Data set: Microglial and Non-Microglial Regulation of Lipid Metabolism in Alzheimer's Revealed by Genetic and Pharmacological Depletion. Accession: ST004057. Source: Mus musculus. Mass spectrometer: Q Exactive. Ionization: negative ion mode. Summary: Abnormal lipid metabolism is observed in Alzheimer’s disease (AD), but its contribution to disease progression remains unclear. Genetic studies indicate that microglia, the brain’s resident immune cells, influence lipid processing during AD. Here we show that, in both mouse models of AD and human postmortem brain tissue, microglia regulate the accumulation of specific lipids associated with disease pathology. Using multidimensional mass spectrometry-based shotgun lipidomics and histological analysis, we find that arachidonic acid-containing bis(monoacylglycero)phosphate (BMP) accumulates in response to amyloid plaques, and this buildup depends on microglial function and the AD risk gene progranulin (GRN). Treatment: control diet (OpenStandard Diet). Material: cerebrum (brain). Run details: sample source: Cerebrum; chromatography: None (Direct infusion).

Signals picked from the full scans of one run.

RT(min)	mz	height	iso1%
1.13	647.429	9.2e3	-
1.14	830.531	1.6e4	-
1.14	733.942	1.1e4	-
1.14	760.484	1.1e4	-
1.15	723.261	2.5e4	-
1.15	879.605	1.4e4	-
1.15	884.426	1.1e4	120
1.15	567.957	9.8e3	-
1.17	724.985	9.5e3	-
1.17	595.231	7.5e3	-
1.18	665.943	8.8e3	-
1.19	986.931	8.3e3	-
1.19	568.954	8.0e3	-
1.23	550.956	7.9e3	-
1.23	820.947	6.2e3	-
1.24	633.323	8.6e3	-
1.24	704.958	7.4e3	-
1.24	821.853	6.3e3	-
1.25	594.238	7.1e3	-
1.26	880.941	1.2e4	-
1.26	735.399	8.7e3	-
1.26	934.940	8.3e3	-
1.30	726.541	8.7e4	-
1.30	713.271	8.2e4	-
1.30	575.955	7.6e4	-
1.30	720.516	7.1e4	76
1.30	812.539	7.1e4	-
1.30	840.933	6.9e4	-
1.30	730.951	6.6e4	-
1.30	634.335	5.7e4	-
1.30	782.495	5.7e4	-
1.30	810.942	5.5e4	-
1.30	842.588	5.4e4	-
1.30	594.961	5.3e4	-
1.30	601.406	5.3e4	-
1.30	600.953	5.2e4	-
1.30	722.949	5.0e4	-
1.30	797.546	4.6e4	-
1.30	686.855	4.6e4	-
1.30	860.589	4.1e4	-
